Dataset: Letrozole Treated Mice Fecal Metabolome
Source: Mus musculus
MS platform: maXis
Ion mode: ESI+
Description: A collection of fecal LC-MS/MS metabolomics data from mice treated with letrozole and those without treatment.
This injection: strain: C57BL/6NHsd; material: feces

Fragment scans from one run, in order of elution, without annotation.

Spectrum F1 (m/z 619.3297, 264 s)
mz_values = np.array([181.0480, 198.0745, 248.1233, 250.1035, 251.1065, 263.1345, 314.1740, 315.1649, 337.0960, 363.1913, 365.1302, 391.1868, 466.2394, 617.2514])
intensity_values = np.array([8, 9, 7, 100, 25, 7, 7, 9, 7, 31, 8, 31, 8, 10])

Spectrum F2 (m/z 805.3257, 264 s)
mz_values = np.array([77.0371, 226.1273, 229.1603, 261.1595, 263.1326, 316.1633, 321.1034, 337.1017, 377.0950, 463.1826, 464.1863, 522.6879, 535.2220, 545.2288])
intensity_values = np.array([13, 9, 10, 12, 9, 9, 10, 11, 9, 100, 38, 9, 10, 9])

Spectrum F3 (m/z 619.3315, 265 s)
mz_values = np.array([116.0699, 229.1574, 250.1039, 251.1129, 261.1645, 263.1335, 327.1537, 337.1039, 363.1905, 366.1357, 391.1824, 491.2294, 557.2982, 616.3199])
intensity_values = np.array([14, 9, 100, 17, 12, 10, 12, 17, 45, 10, 34, 11, 12, 10])

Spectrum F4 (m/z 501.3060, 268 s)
mz_values = np.array([98.0913, 116.0675, 120.0750, 132.0769, 133.0740, 134.0931, 217.1672, 218.1713, 227.1755, 229.1549, 245.1622, 246.1646, 273.1574, 274.1649])
intensity_values = np.array([36, 14, 4, 9, 4, 17, 58, 5, 4, 6, 100, 19, 66, 7])

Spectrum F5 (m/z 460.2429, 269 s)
mz_values = np.array([116.0644, 120.0766, 121.0816, 170.1115, 173.1268, 199.1481, 228.0434, 229.0562, 261.0852, 263.1297, 293.1234, 389.2142, 399.0749, 416.1634])
intensity_values = np.array([32, 100, 15, 37, 13, 13, 23, 16, 14, 14, 18, 13, 12, 12])

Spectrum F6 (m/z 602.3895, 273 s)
mz_values = np.array([86.0931, 116.0667, 199.1770, 200.0896, 206.1156, 227.0991, 227.1653, 228.0841, 263.1367, 264.1387, 313.1725, 314.1831, 337.1045, 341.1660])
intensity_values = np.array([14, 25, 17, 15, 12, 15, 15, 28, 81, 27, 100, 31, 16, 38])

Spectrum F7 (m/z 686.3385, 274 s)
mz_values = np.array([120.0764, 183.1100, 233.1193, 263.1407, 267.0994, 283.1288, 323.0926, 329.1070, 337.1001, 338.1093, 396.2050, 398.1724, 424.1953, 669.2958])
intensity_values = np.array([13, 11, 9, 11, 9, 22, 10, 14, 100, 13, 31, 10, 10, 10])

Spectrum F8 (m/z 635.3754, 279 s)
mz_values = np.array([180.1010, 188.1427, 215.1400, 229.0621, 229.1552, 264.1209, 265.1251, 329.1801, 330.1862, 337.1058, 338.1089, 365.1348, 377.2049, 405.2020])
intensity_values = np.array([7, 5, 5, 6, 5, 41, 9, 100, 21, 8, 5, 11, 31, 12])

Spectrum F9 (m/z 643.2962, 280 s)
mz_values = np.array([137.0567, 149.0564, 234.0900, 287.1711, 315.1225, 329.1820, 330.1814, 337.1038, 365.1455, 381.2259, 404.2429, 433.1547, 498.2147, 641.4306])
intensity_values = np.array([6, 100, 7, 6, 36, 46, 18, 19, 8, 8, 8, 6, 6, 6])

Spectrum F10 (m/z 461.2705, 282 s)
mz_values = np.array([389.2498, 390.2536, 391.2533, 461.2709])
intensity_values = np.array([100, 18, 6, 72])

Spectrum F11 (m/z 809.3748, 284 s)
mz_values = np.array([220.1309, 237.1588, 263.1375, 311.0940, 337.0692, 408.1408, 424.1494, 425.1687, 439.1691, 573.2188, 574.2261, 575.2153, 579.0366, 809.3735])
intensity_values = np.array([19, 24, 31, 11, 23, 31, 13, 31, 11, 100, 56, 13, 11, 80])

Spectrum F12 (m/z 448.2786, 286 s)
mz_values = np.array([126.0847, 142.1198, 157.0947, 161.0887, 166.0825, 199.1403, 211.1818, 212.1772, 255.2063, 335.2379, 347.2236, 411.2322, 445.2542, 448.2842])
intensity_values = np.array([22, 100, 9, 8, 11, 17, 9, 9, 21, 8, 12, 8, 9, 10])

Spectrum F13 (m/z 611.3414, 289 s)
mz_values = np.array([180.1002, 293.1383, 297.1360, 303.1671, 304.1367, 321.1413, 337.1034, 349.1291, 352.2379, 365.1463, 369.2245, 468.2418, 484.2793, 577.2612])
intensity_values = np.array([100, 10, 8, 8, 9, 10, 23, 8, 11, 14, 8, 8, 8, 11])

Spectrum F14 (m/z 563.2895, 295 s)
mz_values = np.array([116.0649, 181.1305, 199.1455, 209.1261, 225.1584, 253.1528, 261.1073, 263.1358, 264.1362, 273.1591, 400.2199, 413.3009, 428.2927, 561.3288])
intensity_values = np.array([47, 32, 17, 27, 100, 37, 18, 68, 16, 22, 16, 27, 17, 16])

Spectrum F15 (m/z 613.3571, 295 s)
mz_values = np.array([127.0886, 180.0985, 181.0995, 182.0787, 238.1145, 246.1098, 247.1180, 275.1399, 292.0795, 336.0954, 337.1046, 359.1965, 419.1726, 611.3292])
intensity_values = np.array([6, 100, 16, 6, 7, 30, 6, 6, 6, 6, 7, 9, 7, 8])

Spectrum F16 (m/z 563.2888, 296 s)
mz_values = np.array([120.0767, 139.0886, 160.0717, 169.1278, 181.1283, 209.1229, 225.1564, 253.1529, 263.1376, 264.1399, 273.1598, 337.1020, 400.2252, 428.2992])
intensity_values = np.array([12, 9, 12, 8, 12, 19, 100, 32, 35, 14, 37, 10, 10, 12])

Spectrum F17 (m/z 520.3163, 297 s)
mz_values = np.array([132.0923, 188.0623, 310.1776, 311.1142, 337.1049, 447.2920, 448.2922, 449.2965, 518.2866, 520.3129])
intensity_values = np.array([3, 3, 3, 3, 5, 100, 32, 5, 4, 32])

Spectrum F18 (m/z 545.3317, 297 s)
mz_values = np.array([120.0770, 126.1248, 142.1199, 166.0807, 169.1286, 233.0734, 253.1531, 255.2011, 263.1348, 264.1391, 283.2010, 337.1040, 365.1436, 543.3245])
intensity_values = np.array([12, 15, 36, 12, 15, 18, 28, 48, 13, 18, 27, 100, 13, 30])

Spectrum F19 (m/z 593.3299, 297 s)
mz_values = np.array([99.0355, 239.1716, 337.1026, 343.1636, 344.1708, 345.1860, 365.1315, 378.1468, 466.2285, 468.2451, 470.2615, 471.2589, 591.3315, 593.3348])
intensity_values = np.array([12, 11, 53, 36, 100, 19, 42, 12, 19, 20, 34, 20, 13, 51])

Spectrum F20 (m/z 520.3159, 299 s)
mz_values = np.array([337.1031, 447.2914, 448.2963, 449.2984, 520.3186])
intensity_values = np.array([3, 100, 23, 5, 30])

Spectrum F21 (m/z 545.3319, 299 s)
mz_values = np.array([149.0535, 176.1026, 250.1448, 255.2039, 263.1348, 307.1528, 337.1042, 338.1070, 340.1426, 429.2260, 466.3271, 542.3533, 543.2904, 543.3298])
intensity_values = np.array([14, 12, 11, 50, 11, 11, 100, 16, 11, 11, 13, 12, 17, 29])

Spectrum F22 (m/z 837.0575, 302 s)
mz_values = np.array([355.2610, 356.2644, 373.2717, 374.2749, 391.2820, 426.3190, 427.3240, 431.2742, 432.2783, 449.2849, 632.4105, 632.9124, 633.4155, 837.0591])
intensity_values = np.array([14, 4, 31, 11, 10, 25, 6, 100, 18, 6, 21, 18, 6, 8])

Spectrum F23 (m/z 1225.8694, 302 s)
mz_values = np.array([355.2612, 356.2632, 373.2712, 374.2752, 391.2818, 392.2848, 409.2924, 410.2951, 817.5791, 818.5844, 819.5871])
intensity_values = np.array([10, 3, 36, 9, 27, 6, 14, 4, 100, 58, 15])

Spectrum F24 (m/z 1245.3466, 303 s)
mz_values = np.array([426.3193, 427.3156, 431.2741, 432.2769, 817.5731, 818.5918, 836.5486, 837.0639, 837.5568, 839.5619, 840.5669, 841.5657, 1041.1946, 1041.6940])
intensity_values = np.array([20, 8, 36, 12, 16, 7, 28, 26, 24, 100, 46, 10, 13, 11])

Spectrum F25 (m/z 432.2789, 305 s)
mz_values = np.array([119.0453, 145.1002, 159.1106, 174.1273, 187.1410, 191.1385, 262.1789, 283.1107, 299.1939, 353.2003, 355.2586, 395.2382, 429.2292, 432.2756])
intensity_values = np.array([43, 40, 38, 40, 49, 54, 38, 41, 39, 45, 39, 39, 41, 100])

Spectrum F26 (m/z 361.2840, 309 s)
mz_values = np.array([105.0288, 106.0327, 111.0766, 119.0433, 131.0801, 134.0716, 147.0758, 157.0592, 163.0725, 164.0698, 165.0880, 175.1089, 324.2858, 325.2955])
intensity_values = np.array([100, 13, 4, 4, 8, 5, 8, 4, 57, 9, 8, 6, 5, 4])

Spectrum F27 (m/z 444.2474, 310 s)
mz_values = np.array([100.0152, 118.0836, 120.0775, 122.0562, 138.0870, 139.0911, 140.1027, 141.1093, 207.1454, 235.1452, 240.1008, 251.1715, 279.1623, 444.2455])
intensity_values = np.array([7, 12, 9, 17, 100, 7, 17, 6, 26, 10, 9, 54, 8, 16])

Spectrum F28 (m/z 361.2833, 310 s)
mz_values = np.array([93.0637, 95.0856, 105.0289, 106.0312, 117.0722, 147.0827, 163.0717, 164.0714, 175.1161, 217.1616, 225.1600, 323.2400, 324.2852, 325.2918])
intensity_values = np.array([5, 7, 100, 15, 7, 6, 48, 7, 6, 5, 6, 6, 11, 5])

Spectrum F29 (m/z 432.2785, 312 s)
mz_values = np.array([86.0442, 147.1147, 159.1136, 187.1447, 227.1374, 227.1749, 253.1987, 269.0815, 271.1602, 353.1999, 411.2307, 413.2549, 414.2544, 432.2789])
intensity_values = np.array([10, 13, 14, 12, 11, 10, 14, 10, 17, 13, 15, 10, 17, 100])

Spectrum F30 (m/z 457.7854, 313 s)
mz_values = np.array([161.1252, 187.1452, 337.1736, 355.2612, 373.2705, 393.2479, 405.2305, 428.2645, 429.2302, 437.2713, 438.2848, 446.2804, 447.2374, 448.2497])
intensity_values = np.array([21, 25, 40, 56, 26, 24, 21, 42, 51, 33, 21, 82, 100, 31])

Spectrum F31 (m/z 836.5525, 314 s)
mz_values = np.array([355.2616, 373.2717, 374.2727, 391.2819, 426.3188, 427.3225, 431.2738, 432.2774, 449.2863, 632.4089, 632.9154, 633.4168])
intensity_values = np.array([4, 12, 5, 11, 17, 6, 100, 18, 4, 10, 11, 4])

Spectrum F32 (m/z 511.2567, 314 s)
mz_values = np.array([149.0925, 245.1495, 411.2193, 429.2313, 430.2252, 447.2396, 448.2367, 463.2334, 465.2513, 466.2517, 467.2595, 483.2643, 484.2649, 493.2379])
intensity_values = np.array([8, 7, 10, 21, 7, 77, 17, 7, 100, 20, 7, 44, 15, 6])

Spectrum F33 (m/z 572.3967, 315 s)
mz_values = np.array([97.0625, 103.0705, 104.0726, 117.0878, 131.0660, 138.0846, 159.1137, 173.1301, 189.1068, 290.1175, 316.1966, 337.0997, 369.2728, 465.2520])
intensity_values = np.array([11, 30, 14, 17, 100, 11, 27, 18, 13, 11, 12, 24, 15, 20])

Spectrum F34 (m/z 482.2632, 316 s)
mz_values = np.array([86.0906, 120.0759, 132.0804, 158.0930, 160.1085, 169.1302, 176.1037, 177.1062, 188.1407, 245.1604, 289.1883, 290.1971, 317.1819, 381.2122])
intensity_values = np.array([7, 6, 8, 31, 7, 7, 100, 8, 34, 12, 56, 8, 7, 6])

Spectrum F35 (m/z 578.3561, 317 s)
mz_values = np.array([230.1533, 337.1021, 365.1289, 448.2940, 505.2667, 505.3328, 506.3359, 507.3397, 578.3562])
intensity_values = np.array([3, 16, 6, 3, 3, 100, 27, 4, 49])

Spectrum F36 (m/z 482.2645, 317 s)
mz_values = np.array([86.0913, 119.0674, 120.0764, 158.0920, 159.1060, 160.0739, 160.1113, 169.1302, 176.1030, 177.1046, 188.1409, 189.1430, 245.1624, 289.1886])
intensity_values = np.array([16, 7, 5, 49, 7, 10, 6, 12, 100, 11, 47, 5, 21, 31])

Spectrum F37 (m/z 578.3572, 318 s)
mz_values = np.array([86.0551, 263.1590, 285.1299, 315.1953, 337.0586, 337.1011, 347.2013, 355.0919, 365.1354, 447.2398, 505.3332, 506.3359, 507.3334, 578.3578])
intensity_values = np.array([6, 5, 3, 3, 3, 18, 4, 4, 10, 3, 100, 23, 10, 89])

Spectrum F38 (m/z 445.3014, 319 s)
mz_values = np.array([99.0770, 139.1044, 155.0862, 159.1022, 221.1267, 239.2533, 243.1308, 255.2007, 295.1345, 319.2361, 338.1760, 338.2239, 389.1711, 445.3023])
intensity_values = np.array([7, 6, 7, 7, 6, 6, 6, 6, 7, 7, 8, 10, 6, 100])

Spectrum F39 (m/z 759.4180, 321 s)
mz_values = np.array([86.0910, 121.0671, 258.1602, 267.1696, 337.0971, 351.2085, 365.1443, 391.2752, 445.2298, 445.3009, 446.2453, 446.3047, 447.3117, 688.8753])
intensity_values = np.array([4, 4, 4, 5, 14, 4, 5, 6, 32, 100, 5, 28, 5, 5])

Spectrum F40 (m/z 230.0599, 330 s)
mz_values = np.array([103.0488, 115.0495, 127.0498, 128.0581, 129.0620, 145.0605, 147.0202, 155.0542, 161.0397, 171.0218, 186.0338, 189.0309, 215.0365, 230.0628])
intensity_values = np.array([8, 10, 11, 100, 9, 9, 7, 8, 17, 7, 11, 8, 54, 14])

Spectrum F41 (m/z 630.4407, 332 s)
mz_values = np.array([117.0845, 131.0654, 175.1341, 180.0957, 191.1175, 282.1721, 323.1312, 323.2750, 330.1646, 337.1060, 353.1964, 365.1359, 532.1975, 611.2684])
intensity_values = np.array([11, 100, 11, 16, 11, 11, 12, 12, 11, 17, 12, 12, 13, 13])

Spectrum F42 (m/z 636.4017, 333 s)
mz_values = np.array([131.0860, 133.0944, 243.0503, 265.1747, 321.2025, 323.2109, 337.1028, 393.1942, 416.8192, 463.3467, 563.3764, 564.3816, 566.3826, 636.3999])
intensity_values = np.array([4, 5, 5, 4, 4, 5, 13, 4, 4, 4, 53, 13, 6, 100])

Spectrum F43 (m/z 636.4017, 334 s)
mz_values = np.array([213.1165, 291.1497, 311.1253, 319.1812, 321.1699, 323.1402, 325.1923, 337.1059, 363.1712, 365.1343, 479.2380, 563.3727, 564.3806, 636.4006])
intensity_values = np.array([4, 4, 4, 9, 6, 4, 5, 10, 4, 7, 3, 39, 10, 100])

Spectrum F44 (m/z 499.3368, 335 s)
mz_values = np.array([133.0984, 136.1126, 181.0453, 185.1387, 208.0579, 226.1698, 239.1605, 240.0277, 254.1623, 323.1668, 340.1060, 481.2781, 497.3405, 499.3378])
intensity_values = np.array([15, 9, 8, 11, 11, 9, 9, 10, 9, 10, 10, 9, 11, 100])

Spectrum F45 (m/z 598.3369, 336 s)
mz_values = np.array([124.0708, 147.0659, 162.0499, 180.0977, 181.1010, 190.0473, 208.0550, 303.1686, 304.1725, 305.1757, 337.0982, 345.1795, 470.2612, 471.2697])
intensity_values = np.array([3, 3, 9, 100, 25, 6, 8, 31, 14, 6, 6, 12, 5, 3])

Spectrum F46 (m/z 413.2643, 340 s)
mz_values = np.array([133.0657, 135.1094, 136.1137, 175.1445, 189.1362, 251.1911, 311.2667, 317.2178, 337.2018, 337.2329, 355.2113, 367.1404, 373.2228, 413.2681])
intensity_values = np.array([14, 17, 14, 11, 10, 10, 17, 10, 11, 15, 16, 10, 15, 100])

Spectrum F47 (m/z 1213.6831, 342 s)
mz_values = np.array([337.0997, 527.2916, 615.3130, 617.3260, 618.2565, 618.3320, 619.3420, 620.3459, 621.3543, 636.3252, 637.3472, 639.3320, 771.2634, 1211.6565])
intensity_values = np.array([9, 4, 4, 100, 5, 43, 33, 16, 8, 7, 7, 6, 4, 6])

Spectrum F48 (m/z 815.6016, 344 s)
mz_values = np.array([327.2652, 337.2482, 355.2612, 356.2650, 357.2762, 358.2798, 369.2760, 370.2793, 373.2715, 374.2735, 375.2845, 387.2871, 388.2889, 391.2815])
intensity_values = np.array([20, 17, 47, 15, 100, 25, 90, 22, 74, 19, 12, 72, 15, 34])

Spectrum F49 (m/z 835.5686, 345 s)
mz_values = np.array([357.2778, 369.2696, 387.2886, 413.2639, 414.2657, 415.2767, 416.2817, 443.2870, 445.2895, 446.2930, 463.2998])
intensity_values = np.array([7, 5, 5, 100, 26, 21, 8, 8, 46, 12, 4])

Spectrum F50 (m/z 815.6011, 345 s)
mz_values = np.array([327.2655, 337.2545, 339.2661, 355.2597, 357.2771, 358.2846, 369.2751, 370.2796, 373.2710, 374.2718, 375.2865, 387.2854, 388.2922, 391.2818])
intensity_values = np.array([12, 14, 11, 32, 100, 23, 69, 24, 47, 18, 11, 61, 21, 29])

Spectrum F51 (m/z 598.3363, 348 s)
mz_values = np.array([145.0951, 162.0517, 163.0551, 180.1013, 190.0468, 191.0512, 208.0577, 209.0605, 305.1876, 327.2553, 355.2621, 356.2663, 595.3973, 596.3445])
intensity_values = np.array([5, 100, 11, 16, 39, 6, 62, 6, 6, 5, 25, 7, 6, 5])

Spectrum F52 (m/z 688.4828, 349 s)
mz_values = np.array([103.0665, 117.0863, 131.0663, 149.0567, 215.1754, 233.1737, 337.1083, 337.2323, 357.2763, 369.2589, 377.1968, 413.2448, 431.2409, 688.4830])
intensity_values = np.array([11, 9, 100, 11, 9, 10, 21, 11, 16, 9, 10, 9, 9, 9])

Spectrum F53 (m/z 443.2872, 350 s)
mz_values = np.array([83.0440, 123.1142, 133.0968, 144.0982, 153.0951, 161.1312, 181.0889, 187.1092, 188.1375, 235.1067, 337.2391, 425.2706, 426.2806, 443.2879])
intensity_values = np.array([3, 3, 6, 4, 7, 5, 4, 4, 5, 7, 7, 3, 4, 100])

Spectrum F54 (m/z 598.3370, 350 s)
mz_values = np.array([147.1120, 162.0518, 163.0611, 180.0988, 186.1355, 190.0464, 191.0504, 207.1325, 208.0563, 209.0619, 283.1515, 337.1082, 337.2506, 355.2625])
intensity_values = np.array([12, 100, 10, 12, 7, 79, 9, 9, 70, 15, 11, 9, 8, 24])

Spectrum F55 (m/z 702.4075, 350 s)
mz_values = np.array([163.0691, 227.1704, 229.1496, 287.1712, 333.1793, 334.1815, 365.1362, 371.2079, 407.0662, 446.2680, 474.2610, 475.2557, 587.3430, 588.3557])
intensity_values = np.array([16, 5, 10, 8, 100, 23, 5, 9, 6, 15, 13, 8, 6, 6])

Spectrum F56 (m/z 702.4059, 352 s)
mz_values = np.array([109.0969, 163.0739, 164.0767, 165.0579, 176.1105, 287.1743, 333.1797, 334.1848, 336.1922, 337.2267, 357.2772, 365.1363, 371.2045, 474.2576])
intensity_values = np.array([10, 36, 12, 9, 9, 12, 100, 15, 10, 9, 15, 19, 13, 19])

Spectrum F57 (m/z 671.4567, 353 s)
mz_values = np.array([105.0266, 131.0623, 149.0545, 157.1029, 163.0716, 244.0395, 329.1770, 338.1299, 343.1511, 344.1595, 353.0748, 356.2380, 494.7329, 555.0064])
intensity_values = np.array([11, 17, 17, 8, 100, 9, 11, 11, 10, 8, 9, 9, 9, 9])

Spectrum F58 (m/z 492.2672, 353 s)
mz_values = np.array([174.0878, 333.1750, 333.2412, 334.1934, 367.2164, 397.2606, 413.2348, 415.2635, 431.2422, 433.2845, 449.2545, 450.2560, 467.2628, 474.3065])
intensity_values = np.array([35, 69, 26, 22, 21, 26, 78, 19, 100, 30, 85, 23, 50, 29])

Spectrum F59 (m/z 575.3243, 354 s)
mz_values = np.array([124.1012, 172.1114, 206.0983, 229.1547, 261.1092, 271.1780, 272.1789, 299.1739, 300.1746, 319.1841, 337.1026, 347.1729, 365.1372, 412.2513])
intensity_values = np.array([7, 14, 8, 13, 9, 100, 13, 52, 10, 32, 11, 11, 25, 16])

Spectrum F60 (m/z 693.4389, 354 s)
mz_values = np.array([117.0886, 283.2063, 337.1078, 337.1917, 338.1249, 351.2170, 355.2588, 365.1362, 379.2396, 381.1096, 469.1613, 621.4194, 691.3928, 693.4340])
intensity_values = np.array([7, 7, 9, 11, 6, 6, 8, 16, 7, 6, 6, 16, 7, 100])
